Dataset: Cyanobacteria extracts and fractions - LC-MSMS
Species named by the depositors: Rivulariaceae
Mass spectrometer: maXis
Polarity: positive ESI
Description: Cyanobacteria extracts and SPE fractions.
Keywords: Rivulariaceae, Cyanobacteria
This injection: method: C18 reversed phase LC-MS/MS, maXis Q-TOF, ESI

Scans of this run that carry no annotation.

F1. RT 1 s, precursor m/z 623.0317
above 20% of base peak at m/z 393.963 475.990 477.985 540.004 558.015 623.031.
below 20% at m/z 289.929 331.943 351.950 413.970 415.966 455.983 457.979 541.007.

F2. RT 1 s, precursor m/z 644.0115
above 20% of base peak at m/z 602.018 644.012.
below 20% at m/z 304.899 540.016 582.023 603.022 622.025 637.974 640.017.

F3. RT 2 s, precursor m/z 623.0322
above 20% of base peak at m/z 477.984 540.003 558.014 623.032.
below 20% at m/z 289.930 331.943 351.951 393.963 413.970 415.966 455.982 457.979 475.990 541.005.

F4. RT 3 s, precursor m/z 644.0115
above 20% of base peak at m/z 602.023 644.009.
below 20% at m/z 327.214 562.001 603.019 604.025 619.970 622.041.

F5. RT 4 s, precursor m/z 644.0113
above 20% of base peak at m/z 602.022 644.008.
below 20% at m/z 325.202 428.899 455.986 540.008 562.042 582.014 597.953 603.024 622.028 637.990.

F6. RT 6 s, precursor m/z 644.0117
above 20% of base peak at m/z 602.021 644.011.
below 20% at m/z 466.807 475.984 501.985 518.007 540.003 561.988 574.387 582.019 603.018 622.026 637.982 639.972.

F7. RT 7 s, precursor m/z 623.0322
above 20% of base peak at m/z 477.985 540.004 558.015 623.032.
below 20% at m/z 289.930 331.943 351.951 393.963 413.971 415.967 455.983 457.979 475.990 541.006.

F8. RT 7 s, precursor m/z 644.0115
above 20% of base peak at m/z 602.023 644.014.
below 20% at m/z 444.852 456.002 460.866 517.997 543.785 562.015 583.004 603.036 604.024 622.028 637.982.

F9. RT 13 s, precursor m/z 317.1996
above 20% of base peak at m/z 162.970 182.941 188.989 190.967 200.954 218.966 219.968 220.963 265.010 268.951.
below 20% at m/z 183.942 202.952 237.015 246.998.

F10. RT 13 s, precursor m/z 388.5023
above 20% of base peak at m/z 182.941 200.953 218.965 219.965 220.963.
below 20% at m/z 183.943 184.938 190.967 201.956 202.952 208.937 258.952 332.956 363.046.

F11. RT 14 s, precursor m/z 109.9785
above 20% of base peak at m/z 92.017 93.024 106.035 107.042 108.050.
below 20% at m/z 65.001 66.009 79.019 94.029.

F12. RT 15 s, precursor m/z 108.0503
above 20% of base peak at m/z 93.024 108.050.
below 20% at m/z 65.001 66.009 67.017 77.003 77.999 79.020 80.015 81.035 92.017 94.028 96.013 106.034.

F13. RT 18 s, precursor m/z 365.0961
above 20% of base peak at m/z 185.020 203.033 365.095.
below 20% at m/z 104.078 120.052 164.896 185.076 230.985 242.939 257.021 275.057 276.048 307.087 363.154.

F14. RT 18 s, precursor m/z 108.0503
above 20% of base peak at m/z 92.017 108.050.
below 20% at m/z 65.001 66.009 67.017 77.003 77.998 79.019 80.016 91.022 93.025 94.029 95.018 106.034.

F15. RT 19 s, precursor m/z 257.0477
above 20% of base peak at m/z 108.050 109.055 110.058 172.911 180.938 182.937 190.922 192.922 197.146 208.935 209.938 210.932 226.949 257.048.

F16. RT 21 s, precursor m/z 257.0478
above 20% of base peak at m/z 109.054 138.975 172.912 174.909 180.937 182.936 190.923 192.920 200.946 208.936 209.938 210.934.
below 20% at m/z 104.973 146.913.

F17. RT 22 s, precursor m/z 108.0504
above 20% of base peak at m/z 93.024 108.050.
below 20% at m/z 65.001 66.008 67.004 67.017 77.999 79.019 80.015 91.023 92.016 94.027 96.012 106.034.

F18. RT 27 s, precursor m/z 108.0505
above 20% of base peak at m/z 92.017 106.034 108.050.
below 20% at m/z 65.001 66.008 67.017 77.006 80.017 81.036 93.024 94.028 96.012.

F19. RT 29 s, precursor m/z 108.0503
above 20% of base peak at m/z 108.050.
below 20% at m/z 65.002 66.008 77.002 79.019 80.012 91.022 92.016 93.024 106.034.

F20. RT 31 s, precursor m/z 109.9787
above 20% of base peak at m/z 107.041 108.050.
below 20% at m/z 65.000 66.006 67.005 80.014 92.017 93.024 94.028 95.014 99.918 105.015 106.034.

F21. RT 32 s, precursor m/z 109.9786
above 20% of base peak at m/z 92.017 93.024 106.034 107.043 108.050.
below 20% at m/z 65.003 79.018.

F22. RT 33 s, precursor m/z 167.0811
above 20% of base peak at m/z 84.926.
below 20% at m/z 81.022 86.961 102.939 103.022 108.051 109.988 122.032 124.058 136.023 150.028 151.042.

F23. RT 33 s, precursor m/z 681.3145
above 20% of base peak at m/z 382.168 440.212 441.212 480.209 681.314.
below 20% at m/z 200.072 275.125 333.172 364.159 390.173 408.184 622.030 649.289 650.289.

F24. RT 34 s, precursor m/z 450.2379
above 20% of base peak at m/z 450.239.
below 20% at m/z 89.028 136.010 166.069 262.105 291.054 367.452 403.127 447.220.

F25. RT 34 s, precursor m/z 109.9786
above 20% of base peak at m/z 93.024 107.042 108.051.
below 20% at m/z 65.002 72.901 79.016 80.015 92.016 94.029 106.034.

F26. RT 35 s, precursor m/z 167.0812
above 20% of base peak at m/z 84.926.
below 20% at m/z 95.043 96.013 102.940 108.013 108.052 116.010 121.077 122.032 124.057 138.028 150.027 150.999 151.038.

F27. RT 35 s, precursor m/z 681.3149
above 20% of base peak at m/z 200.072 382.171 390.176 440.214 441.214 480.206 649.281 681.313.
below 20% at m/z 333.165 346.179 364.156 409.190 442.224 622.031.

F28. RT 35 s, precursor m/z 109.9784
above 20% of base peak at m/z 92.016 107.043 108.049.
below 20% at m/z 65.002 93.025 106.034.

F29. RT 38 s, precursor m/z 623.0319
above 20% of base peak at m/z 477.985 540.004 558.014 623.032.
below 20% at m/z 289.930 331.943 351.951 393.963 413.971 415.965 455.983 457.979 475.989 541.007.

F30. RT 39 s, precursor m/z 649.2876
above 20% of base peak at m/z 286.117 408.185 409.187 622.028 649.288.
below 20% at m/z 200.072 287.124 299.126 301.143 302.151 314.150 390.171 406.174 617.259.

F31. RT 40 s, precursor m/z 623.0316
above 20% of base peak at m/z 475.989 477.984 540.004 558.014 623.032.
below 20% at m/z 289.931 331.943 351.950 393.963 413.971 415.966 455.982 457.978 541.006.

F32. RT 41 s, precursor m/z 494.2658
above 20% of base peak at m/z 494.267.
below 20% at m/z 133.058 177.089 348.652 398.873 444.187 482.236 491.265 491.760.

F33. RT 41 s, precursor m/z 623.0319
above 20% of base peak at m/z 477.986 540.004 558.015 623.032.
below 20% at m/z 289.931 331.943 351.950 393.964 413.971 415.966 455.982 457.978 475.989 541.006.

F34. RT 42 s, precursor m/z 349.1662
above 20% of base peak at m/z 136.049 196.075 214.088.
below 20% at m/z 109.070 122.034 137.051 140.041 150.029 154.062 164.050 182.059 197.081 199.089 212.078.

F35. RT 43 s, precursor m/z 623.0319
above 20% of base peak at m/z 393.963 475.989 477.986 540.005 558.015 623.032.
below 20% at m/z 289.930 331.944 351.950 413.970 415.967 455.982 457.980 541.007.

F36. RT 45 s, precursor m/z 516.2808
above 20% of base peak at m/z 516.279.
below 20% at m/z 104.080 188.081 341.160 361.151 511.056 513.770.

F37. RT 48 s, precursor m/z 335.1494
above 20% of base peak at m/z 229.116 257.113 285.110.
below 20% at m/z 212.088 214.101 215.062 228.072 229.079 230.119 242.090 243.096 258.116 286.113 303.121.

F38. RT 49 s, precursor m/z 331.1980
above 20% of base peak at m/z 229.115 243.097 257.113 285.110 331.200.
below 20% at m/z 189.080 200.084 212.088 214.100 215.064 215.097 228.076 242.085 329.183.

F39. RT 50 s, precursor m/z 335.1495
above 20% of base peak at m/z 229.115 243.097 257.113 285.110.
below 20% at m/z 212.088 214.103 215.064 215.100 228.071 229.078 242.090 258.116 286.113 303.121.

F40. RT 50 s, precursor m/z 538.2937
above 20% of base peak at m/z 538.292.
below 20% at m/z 120.053 384.889 479.058 480.733.

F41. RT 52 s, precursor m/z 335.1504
above 20% of base peak at m/z 229.115 241.080 243.097 255.098 257.113 283.095 285.111.
below 20% at m/z 212.085 215.063 227.102 228.072 258.115 286.112 303.123.

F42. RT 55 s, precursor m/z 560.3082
above 20% of base peak at m/z 560.308.
below 20% at m/z 133.059 144.050 166.065 284.140 423.201 509.214 557.311 557.792 558.300.

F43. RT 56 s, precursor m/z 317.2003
above 20% of base peak at m/z 229.117 257.113 271.131.
below 20% at m/z 131.058 161.072 188.088 201.082 201.118 212.088 214.093 230.118 243.132 258.117 289.142.

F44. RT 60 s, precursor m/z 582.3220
above 20% of base peak at m/z 582.322.
below 20% at m/z 133.059 166.064 177.091 210.096 221.120 431.177 458.844 493.992 558.012 559.010 579.313 579.819 580.303.

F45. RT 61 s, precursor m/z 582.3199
above 20% of base peak at m/z 582.320.
below 20% at m/z 166.066 173.066 237.088 265.125 465.085 475.333 506.813 558.006 579.307 579.342 579.758 579.807.

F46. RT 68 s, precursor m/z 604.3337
above 20% of base peak at m/z 604.335.
below 20% at m/z 133.059 177.090 289.989 509.594 575.508 601.340 601.828 602.029.

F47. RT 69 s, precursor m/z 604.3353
above 20% of base peak at m/z 604.333.
below 20% at m/z 210.104 416.854 428.841.

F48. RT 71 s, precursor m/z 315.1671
above 20% of base peak at m/z 119.057 315.166.
below 20% at m/z 81.037 105.039 133.074 147.091 156.067 157.079 159.092 161.074 173.111 203.086 211.130 241.140.

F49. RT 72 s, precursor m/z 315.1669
above 20% of base peak at m/z 315.166.
below 20% at m/z 84.924 91.020 109.070 119.056 123.052 145.075 147.054 157.078 161.070 173.112 183.095 197.113 204.911.

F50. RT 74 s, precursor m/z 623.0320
above 20% of base peak at m/z 477.985 540.004 558.015 623.032.
below 20% at m/z 289.929 331.943 351.951 393.963 413.969 415.965 455.983 457.979 475.990 541.008.

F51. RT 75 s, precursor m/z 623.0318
above 20% of base peak at m/z 477.985 540.004 558.015 623.032.
below 20% at m/z 289.929 331.943 351.951 393.963 413.970 415.967 455.982 457.978 475.990 541.009.

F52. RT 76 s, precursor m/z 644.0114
above 20% of base peak at m/z 602.024 644.012.
below 20% at m/z 133.059 329.950 409.732 518.002 603.016 622.029.

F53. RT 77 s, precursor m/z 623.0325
above 20% of base peak at m/z 393.963 475.989 477.985 540.004 558.015 623.031.
below 20% at m/z 289.931 331.944 351.951 413.970 415.966 455.982 457.979 541.006.

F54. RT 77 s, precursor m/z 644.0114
above 20% of base peak at m/z 602.019 644.013.
below 20% at m/z 207.059 318.209 491.945 518.010 539.994 582.016 603.025 622.027 637.964.

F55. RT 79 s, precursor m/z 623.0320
above 20% of base peak at m/z 393.962 475.989 477.985 540.004 558.015 623.032.
below 20% at m/z 289.930 331.943 351.952 413.969 415.966 455.981 457.980 541.007.

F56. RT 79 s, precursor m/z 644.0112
above 20% of base peak at m/z 602.023 644.008.
below 20% at m/z 518.004 622.026 641.334.

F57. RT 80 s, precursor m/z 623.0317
above 20% of base peak at m/z 477.985 540.003 558.014 623.031.
below 20% at m/z 269.923 289.929 331.943 351.950 393.963 413.970 415.965 455.983 475.989 541.008.

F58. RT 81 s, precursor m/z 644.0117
above 20% of base peak at m/z 602.025 644.011.
below 20% at m/z 129.077 236.092 288.922 455.980 582.027 603.028 613.262 622.034 637.968.

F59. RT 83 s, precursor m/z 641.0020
above 20% of base peak at m/z 602.021.
below 20% at m/z 286.047 540.010 554.830 583.027 603.003 622.028 641.006.

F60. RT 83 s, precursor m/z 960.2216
above 20% of base peak at m/z 339.185 341.198 644.009 645.012.
below 20% at m/z 158.942 216.905 340.187 343.218 357.194 359.207 622.036 772.783.

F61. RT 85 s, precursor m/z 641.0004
above 20% of base peak at m/z 602.020.
below 20% at m/z 133.060 144.053 263.093 329.143 508.795 518.009 540.002 622.023.

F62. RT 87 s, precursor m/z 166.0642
above 20% of base peak at m/z 84.925 123.037 150.029.
below 20% at m/z 93.038 102.938 105.041 106.032 120.950 122.031 141.953 151.031.

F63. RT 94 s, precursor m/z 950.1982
above 20% of base peak at m/z 329.162 644.011.
below 20% at m/z 330.166 331.170 645.015.

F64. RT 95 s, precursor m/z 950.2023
above 20% of base peak at m/z 329.161 644.011.
below 20% at m/z 330.166 331.172 645.008.

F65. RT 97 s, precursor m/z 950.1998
above 20% of base peak at m/z 329.160 644.010.
below 20% at m/z 330.164 331.168 347.174 613.792 622.028 645.016.

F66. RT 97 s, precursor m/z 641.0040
above 20% of base peak at m/z 602.022 622.032.
below 20% at m/z 203.088 329.156 527.781 540.008 582.016 601.946 603.035 604.025 641.005.

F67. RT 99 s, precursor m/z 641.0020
above 20% of base peak at m/z 602.021 603.017 641.001.
below 20% at m/z 540.008 583.021 604.036 622.043 637.981.

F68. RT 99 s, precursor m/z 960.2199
above 20% of base peak at m/z 336.178 339.182 341.199 644.010 645.017.
below 20% at m/z 335.169 340.186 343.219 357.198 358.197 607.911 622.026 646.022.

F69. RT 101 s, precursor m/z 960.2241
above 20% of base peak at m/z 335.174 339.186 644.010.
below 20% at m/z 172.973 288.904 336.184 340.184 341.140 341.198 342.203 357.193 514.082 645.007 789.309.

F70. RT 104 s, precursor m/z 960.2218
above 20% of base peak at m/z 339.183 644.014.
below 20% at m/z 339.289 340.191 341.198 342.199 343.204 357.193 358.195 448.867 622.024 645.014.

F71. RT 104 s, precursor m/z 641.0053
above 20% of base peak at m/z 602.023 622.026.
below 20% at m/z 288.910 551.413 562.004 603.018 603.199.

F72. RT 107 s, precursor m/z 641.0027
above 20% of base peak at m/z 602.025 603.021 622.031 641.001.
below 20% at m/z 105.041 447.143 540.000 573.466 575.365 637.969.

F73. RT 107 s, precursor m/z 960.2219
above 20% of base peak at m/z 339.183 341.197 644.011.
below 20% at m/z 335.174 337.159 340.187 342.203 343.175 343.211 357.193 622.034 645.018 646.719.

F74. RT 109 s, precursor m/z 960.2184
above 20% of base peak at m/z 339.183 340.187 341.201 644.009 645.014.
below 20% at m/z 299.044 345.234 357.196 622.027.

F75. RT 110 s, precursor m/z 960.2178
above 20% of base peak at m/z 339.183 341.196 644.012 645.015.
below 20% at m/z 339.280 340.186 342.202 357.193 359.196 644.114 646.013.

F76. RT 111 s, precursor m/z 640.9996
above 20% of base peak at m/z 602.023 622.031.
below 20% at m/z 455.989 539.987.

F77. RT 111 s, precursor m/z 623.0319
above 20% of base peak at m/z 477.986 540.004 558.015 623.032.
below 20% at m/z 289.930 331.943 351.950 393.963 413.970 415.966 455.983 457.980 475.990 541.006.

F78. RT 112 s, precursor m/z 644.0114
above 20% of base peak at m/z 602.019 644.009.
below 20% at m/z 227.911 335.956 454.258 455.968 477.986 484.809 518.000 603.023 617.966 622.028.

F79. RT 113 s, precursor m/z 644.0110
above 20% of base peak at m/z 602.022 644.010.
below 20% at m/z 328.944 482.780 518.003 582.012 603.022 604.026 622.029 642.379.

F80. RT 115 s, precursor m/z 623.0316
above 20% of base peak at m/z 477.985 540.004 558.015 623.031.
below 20% at m/z 289.930 331.943 351.951 393.963 413.971 415.966 455.982 457.978 475.990 541.006.

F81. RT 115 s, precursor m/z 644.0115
above 20% of base peak at m/z 602.027 644.014.
below 20% at m/z 104.078 308.858 455.980 470.795 603.026 622.029 639.979.

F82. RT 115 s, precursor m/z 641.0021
above 20% of base peak at m/z 602.021 622.035.
below 20% at m/z 618.000 639.291.

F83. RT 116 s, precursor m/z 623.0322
above 20% of base peak at m/z 477.985 540.004 558.015 623.031.
below 20% at m/z 289.930 331.944 351.950 393.963 413.969 415.966 455.982 457.979 475.990 541.006.

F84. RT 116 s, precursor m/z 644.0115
above 20% of base peak at m/z 602.026 644.012.
below 20% at m/z 104.079 405.194 538.018 582.016 601.869 622.033.

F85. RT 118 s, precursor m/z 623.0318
above 20% of base peak at m/z 477.985 540.003 558.016 623.031.
below 20% at m/z 289.930 331.944 351.949 393.963 413.970 415.966 455.983 457.980 475.990 541.007.

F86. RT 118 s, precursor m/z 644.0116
above 20% of base peak at m/z 602.027 644.012.
below 20% at m/z 517.997 540.000 541.998 562.013 582.017 603.029 620.982 622.019 641.006.

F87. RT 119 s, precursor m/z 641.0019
above 20% of base peak at m/z 602.019.
below 20% at m/z 539.997 603.033 617.961 622.029 633.321 641.005.

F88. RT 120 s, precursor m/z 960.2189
above 20% of base peak at m/z 339.181 341.198 644.011.
below 20% at m/z 340.185 357.193 358.196 601.118 623.034 645.014.

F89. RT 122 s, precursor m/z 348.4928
above 20% of base peak at m/z 257.114 258.115 285.110 286.114.
below 20% at m/z 148.988 214.056 215.101 229.117 230.113 240.086 243.096 287.120 307.147 317.136.

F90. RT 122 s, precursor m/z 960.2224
above 20% of base peak at m/z 339.183 341.197 644.010.
below 20% at m/z 289.123 340.186 342.198 357.198 358.197 428.451 490.815 545.302 622.035 645.013.

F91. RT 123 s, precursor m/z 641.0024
above 20% of base peak at m/z 602.022 622.026.
below 20% at m/z 289.134 454.810 538.005 574.776 582.015 603.033 623.027 641.006.
